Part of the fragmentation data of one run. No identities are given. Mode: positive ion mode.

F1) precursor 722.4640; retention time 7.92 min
117.095;9%
157.130;2%
175.136;3%
233.180;4%
435.229;3%
551.306;3%
609.342;3%
667.389;2%
693.463;4%
722.464;100%

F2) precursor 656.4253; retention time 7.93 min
103.044;2%
115.079;2%
117.095;5%
131.076;2%
175.136;4%
233.179;2%
419.231;3%
620.425;2%
627.417;2%
656.425;100%

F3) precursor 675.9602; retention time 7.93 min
103.045;60%
117.096;97%
131.074;48%
157.127;36%
175.137;100%
233.176;35%
347.169;38%
637.376;44%
672.449;56%
673.444;35%

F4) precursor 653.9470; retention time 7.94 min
117.095;76%
157.108;39%
172.094;33%
175.136;100%
233.179;45%
313.201;34%
535.313;38%
620.420;37%
620.910;34%
651.389;36%

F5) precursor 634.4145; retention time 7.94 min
87.049;2%
117.095;4%
131.075;2%
175.138;4%
233.178;2%
598.401;2%
598.901;2%
631.401;2%
631.461;2%
634.411;100%

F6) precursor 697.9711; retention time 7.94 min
117.097;22%
175.138;21%
333.153;12%
389.255;10%
671.453;16%
671.951;11%
693.963;18%
694.467;100%
694.965;43%
695.459;11%

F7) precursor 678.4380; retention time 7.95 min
103.044;2%
117.096;5%
175.136;2%
186.131;2%
347.171;2%
389.257;2%
463.254;2%
649.422;2%
649.936;2%
678.437;100%

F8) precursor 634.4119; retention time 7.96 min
117.096;3%
157.126;2%
175.139;3%
375.202;2%
433.245;2%
598.399;2%
605.412;2%
605.905;3%
631.400;2%
634.412;100%

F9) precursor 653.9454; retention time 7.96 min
117.095;100%
175.137;58%
233.179;43%
361.188;42%
389.254;35%
419.227;32%
535.315;34%
650.438;64%
650.931;37%
651.397;36%

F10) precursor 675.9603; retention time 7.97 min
103.043;26%
117.096;89%
175.141;23%
347.171;25%
463.253;26%
521.294;28%
637.381;25%
649.439;40%
672.449;100%
672.955;64%

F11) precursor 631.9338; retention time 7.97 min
103.044;38%
117.095;100%
157.127;60%
175.137;56%
375.203;60%
433.242;41%
491.286;42%
605.406;54%
605.912;45%
628.422;46%

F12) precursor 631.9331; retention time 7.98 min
103.043;85%
117.095;100%
157.106;48%
175.138;62%
375.202;45%
549.329;47%
605.416;67%
605.906;51%
607.362;58%
628.424;51%

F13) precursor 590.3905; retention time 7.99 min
117.090;4%
131.074;8%
175.137;6%
233.178;4%
313.198;4%
554.375;48%
554.879;23%
555.380;6%
555.876;5%
590.384;100%

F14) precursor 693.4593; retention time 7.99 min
87.049;4%
117.097;5%
131.075;5%
313.206;3%
447.293;3%
656.422;8%
689.922;4%
690.427;5%
691.469;12%
693.461;100%

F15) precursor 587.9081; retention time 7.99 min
89.066;10%
117.096;29%
131.075;26%
133.091;18%
471.277;8%
545.356;8%
554.376;100%
554.875;50%
555.382;13%
584.387;15%

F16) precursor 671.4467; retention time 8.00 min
117.096;12%
131.075;6%
133.091;5%
157.111;6%
371.246;4%
405.206;7%
634.407;6%
667.920;10%
668.418;6%
671.445;100%

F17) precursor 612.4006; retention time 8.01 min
117.095;5%
131.074;3%
175.138;4%
371.244;3%
576.386;4%
576.893;2%
583.399;4%
583.898;4%
584.399;2%
612.399;100%

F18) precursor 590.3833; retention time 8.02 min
117.096;4%
131.075;10%
175.139;5%
189.115;3%
233.180;4%
389.274;3%
554.375;40%
554.878;17%
555.372;4%
590.385;100%

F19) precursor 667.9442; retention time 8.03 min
117.095;64%
131.074;50%
175.138;50%
634.419;54%
634.908;65%
664.421;100%
664.896;35%
665.431;61%

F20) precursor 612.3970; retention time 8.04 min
117.060;2%
117.095;3%
175.139;2%
389.218;2%
389.257;2%
447.261;3%
583.397;4%
583.897;3%
584.397;2%
612.398;100%

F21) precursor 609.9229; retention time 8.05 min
117.058;31%
117.095;52%
175.137;31%
233.178;27%
279.240;26%
505.294;45%
583.398;100%
583.906;39%
606.415;28%
606.724;35%

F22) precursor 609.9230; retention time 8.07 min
117.061;38%
117.096;51%
175.137;47%
331.178;37%
389.215;42%
447.261;56%
505.304;57%
583.389;100%
583.898;62%
606.409;53%

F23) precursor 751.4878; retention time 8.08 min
99.084;4%
117.096;8%
157.107;4%
175.137;4%
377.180;3%
389.255;4%
447.297;3%
609.344;3%
722.479;2%
751.486;100%

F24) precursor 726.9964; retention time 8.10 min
81.036;39%
117.096;100%
157.127;37%
175.137;81%
233.182;53%
449.238;38%
565.317;41%
681.403;30%
723.483;85%
723.986;46%

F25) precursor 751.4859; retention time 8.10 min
99.086;3%
117.095;8%
157.108;4%
157.126;3%
175.138;6%
186.128;3%
233.179;4%
389.251;3%
725.435;3%
751.485;100%

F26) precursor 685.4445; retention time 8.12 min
103.042;2%
117.095;3%
175.137;4%
331.213;2%
371.246;2%
389.254;3%
535.313;2%
651.396;2%
656.446;2%
685.446;100%

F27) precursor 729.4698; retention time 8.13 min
117.096;6%
157.129;3%
175.136;5%
233.180;4%
313.203;3%
389.253;3%
447.297;3%
449.240;3%
507.282;3%
729.472;100%

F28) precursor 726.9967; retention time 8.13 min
117.095;53%
175.137;37%
186.129;19%
233.176;23%
623.358;22%
700.478;20%
722.979;21%
723.488;100%
723.989;68%
724.490;29%

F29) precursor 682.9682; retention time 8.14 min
117.096;81%
157.126;42%
175.138;100%
186.127;68%
233.179;45%
389.253;66%
477.268;55%
593.353;69%
656.942;42%
679.457;85%

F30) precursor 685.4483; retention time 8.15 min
117.094;4%
175.137;3%
313.202;2%
361.186;2%
389.255;2%
419.229;2%
477.268;2%
593.356;2%
656.438;2%
685.446;100%

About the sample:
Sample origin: Mus musculus
Mass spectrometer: impact
Time: day 7 post-infection
Method: LC-MS C18 positive ESI, maXis Impact
Treatment: Trypanosoma cruzi infection (CL+Luc)
Latitude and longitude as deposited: 32.84 N, 117.26 W
Infection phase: post
Material: feces
Extract: 50% methanol
Health: Chagas disease (infected)
